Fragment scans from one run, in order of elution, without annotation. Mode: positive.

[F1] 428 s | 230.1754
strong (>30%): 198.1492 170.1543
medium (5-30%): 230.1733 111.0443 88.1123
weak (<5%): 188.9734 152.1437 129.0549 115.0757 85.0650

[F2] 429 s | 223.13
strong (>30%): 178.9714 165.0913
medium (5-30%): 223.1329 199.9969 194.9664 176.9809 166.9715
weak (<5%): 205.1223 196.9819 184.9818 163.1121 150.9763 125.0598 123.0805

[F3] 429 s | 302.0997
strong (>30%): 279.0840 194.9904 182.9904
weak (<5%): 302.1006 261.0729 184.9701 176.9799 173.0062 166.9955

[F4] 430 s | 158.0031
strong (>30%): 125.0025 106.9920 97.0077
medium (5-30%): 78.9972
weak (<5%): 158.0030 148.0185

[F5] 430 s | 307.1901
strong (>30%): 307.1902 289.1799 207.1383 189.1277 151.0757
medium (5-30%): 289.1440 271.1696 261.1854 249.1488 247.1697 243.1744 243.1385 233.1176 231.1383 215.1072 201.1640 191.1071 187.1121 173.1330 159.1171 145.1013 133.1014 131.0856 123.0805 119.0858 109.0649 107.0857 95.0855

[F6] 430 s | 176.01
strong (>30%): 125.0026 106.9921
medium (5-30%): 176.0137 166.0293 158.0031 148.0187 97.0077
weak (<5%): 138.0343 130.0080 78.9973

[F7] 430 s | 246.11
strong (>30%): 173.0060 170.1543
medium (5-30%): 241.1050 154.9953
weak (<5%): 223.0940 174.9852 158.9900 157.0112 120.1021

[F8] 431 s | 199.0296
strong (>30%): 158.0030 125.0025 106.9920
medium (5-30%): 176.0135 97.0077
weak (<5%): 148.0186 130.0079 78.9972

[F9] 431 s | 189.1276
strong (>30%): 189.1277 171.1171
medium (5-30%): 174.1042 166.0294 159.1172 156.0937 147.1170 145.1014 119.0857 105.0701
weak (<5%): 174.0553 161.1328 161.0964 159.0809 148.0187 147.0807 143.0858 141.0699 133.1014 133.0650 131.0858 130.0779 129.0700 117.0700 91.0544

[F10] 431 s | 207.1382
strong (>30%): 207.1385 123.1170 85.0286
medium (5-30%): 189.1276 171.1174 165.1276 161.1328 151.0756 149.0964 147.1170 147.0806 145.1014 137.0963 131.0857 125.0598 123.0807 121.1013 119.0857 109.1014 109.0650 107.0857 105.0700 95.0857 93.0700 85.0650 81.0701
weak (<5%): 161.0964 91.0544

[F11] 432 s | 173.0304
strong (>30%): 150.0144 122.0194
medium (5-30%): 132.0037 99.0034
weak (<5%): 173.0303 145.0355 97.0077

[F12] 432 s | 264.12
strong (>30%): 241.1051 222.9616 173.0061
medium (5-30%): 264.1208 240.9720 178.9715 154.9954
weak (<5%): 254.0038 246.1097 235.9930 223.0946 194.9664

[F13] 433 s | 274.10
strong (>30%): 251.0893 182.9904 166.9955
medium (5-30%): 173.0061 168.9747
weak (<5%): 206.0068 190.0111 174.9852 154.9954

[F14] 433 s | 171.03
strong (>30%): 148.0187 130.0081 120.0238 97.0078
medium (5-30%): 78.9973
weak (<5%): 102.0131

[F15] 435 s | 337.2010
strong (>30%): 337.2011 235.1333 151.0758
medium (5-30%): 319.1906 319.1521 305.1750 273.1837 273.1521 217.1228 207.1383 191.1433 189.1278 175.1123 161.0964 133.1017 129.0548 121.1014 119.0856 109.0650 107.0859 97.0287 95.0857
weak (<5%): 277.1396 157.1018 149.0959 123.0804 109.1014 95.0493

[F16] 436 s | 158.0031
strong (>30%): 125.0025 106.9920 97.0077
medium (5-30%): 78.9972
weak (<5%): 158.0030 148.0186

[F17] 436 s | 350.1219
strong (>30%): 350.1223 260.1440
medium (5-30%): 324.1424 306.1314 214.9806 151.0186 125.0028 97.0079
weak (<5%): 340.1387 333.1691 322.1263 315.1593 242.1332 232.9909 216.1545 213.9968 204.9965 196.9702 186.9857 176.9649 151.0758 133.0079 123.0234 106.9921 95.0856 85.1015 81.0703 78.9974

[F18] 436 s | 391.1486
strong (>30%): 368.1328 350.1222
medium (5-30%): 324.1429 306.1313 260.1440 216.1517 215.1435 214.9804 157.1016 149.0237
weak (<5%): 245.1542 242.1335 227.1436 209.1335 197.1329 155.0859 131.0858 97.0078 95.0857 81.0702

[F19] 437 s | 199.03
strong (>30%): 158.0031 125.0026 106.9920
medium (5-30%): 176.0136 97.0077
weak (<5%): 148.0186 130.0079 78.9972

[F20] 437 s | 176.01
strong (>30%): 125.0027 106.9921
medium (5-30%): 176.0137 166.0293 158.0031 148.0187 97.0077 78.9973
weak (<5%): 138.0343 130.0080

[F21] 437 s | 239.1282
strong (>30%): 179.1070 161.0965
medium (5-30%): 239.1297 216.0120 155.0529 151.1120 137.0964 135.1171 133.1014 123.0805 121.0651 119.0857 107.0857 105.0701 93.0701 86.0966
weak (<5%): 221.1176 207.1022 198.0014 197.1176 193.1223 169.1231 165.0915 137.0600 109.1014 109.0649 95.0492 91.0543

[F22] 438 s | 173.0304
strong (>30%): 150.0143 122.0194
medium (5-30%): 132.0037 99.0034
weak (<5%): 173.0303 145.0355 97.0077

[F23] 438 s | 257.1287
strong (>30%): 257.1295 242.1056 229.1340 229.0985 228.0895
medium (5-30%): 241.0979 240.1025 239.1200 227.0820 214.1079 213.0660 212.1074 201.1395 200.0944 197.0835 184.1124
weak (<5%): 228.9864 224.0956 213.1031 212.2011 211.0883 201.1037 184.0753 169.0889 165.0920 150.0146 119.0861 107.0858

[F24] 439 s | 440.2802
strong (>30%): 440.2807
medium (5-30%): 422.2706 408.2307
weak (<5%): 391.1758 288.1954 185.1327 184.0740 177.0917 175.1362 174.1278 163.1126 157.1015 152.1072 136.1120 133.1017 131.0856 122.0967 119.0860 115.0756 109.0650 107.0858 105.0702 104.1071 95.0493 93.0701 91.0543 81.0703 79.0544

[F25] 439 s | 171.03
strong (>30%): 148.0187 130.0081 120.0238 97.0078
medium (5-30%): 78.9973
weak (<5%): 102.0131

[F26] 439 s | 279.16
strong (>30%): 279.1585 261.1482 195.1018
medium (5-30%): 247.1339 243.1390 233.1539 219.1390 215.1441 201.1274 187.1118 179.1073 177.0914 173.1329 173.0968 163.0761 161.0966 159.1171 159.0810 145.1014 135.0811 133.1012 131.0858 119.0859 109.0651 107.0856 105.0702 99.0443 93.0700

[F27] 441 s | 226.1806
strong (>30%): 226.1808 180.1751 163.1485
medium (5-30%): 208.1701 198.1855 184.9697 181.1590 173.1329 138.1281 135.1171 124.1124 121.1014 117.0575 111.0806 107.0857 97.1014 97.0651 95.0857 93.0702 83.0858 81.0702
weak (<5%): 190.1596 131.0858 114.0916 110.0967 109.1015 100.0758 79.0547

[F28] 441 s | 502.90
strong (>30%): 280.8450 268.0615 236.0721 168.9513 158.0578 100.0521 79.0216
medium (5-30%): 502.9028 424.8889 297.9850 272.9621 254.9526 234.8582 221.0490 190.0476 178.0663 153.9410 135.0473 127.0391 118.9720 116.0473 114.0678 105.0373 92.0291 78.0138
weak (<5%): 375.9987 179.0374 113.0601

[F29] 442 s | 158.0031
strong (>30%): 125.0025 106.9919 97.0076
medium (5-30%): 78.9972
weak (<5%): 158.0029 148.0185

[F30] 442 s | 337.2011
strong (>30%): 337.2012 235.1333 151.0757 97.0286
medium (5-30%): 319.1911 319.1538 305.1749 217.1226 207.1383 191.1433 189.1278 175.1123 171.1172 161.0966 129.0548 123.0808 119.0860 109.0649
weak (<5%): 305.1369 287.1281 231.1017 213.1270 185.0963 179.0707 133.1011 107.0858 95.0855 81.0701

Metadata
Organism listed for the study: Pseudonitzschia
Mass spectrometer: Q-Exactive
Preparation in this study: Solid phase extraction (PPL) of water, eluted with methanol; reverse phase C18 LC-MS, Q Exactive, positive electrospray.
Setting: coastal seawater site
Material: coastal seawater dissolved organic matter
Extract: unfiltered
Title: Pseudonitzschia Metabolomes
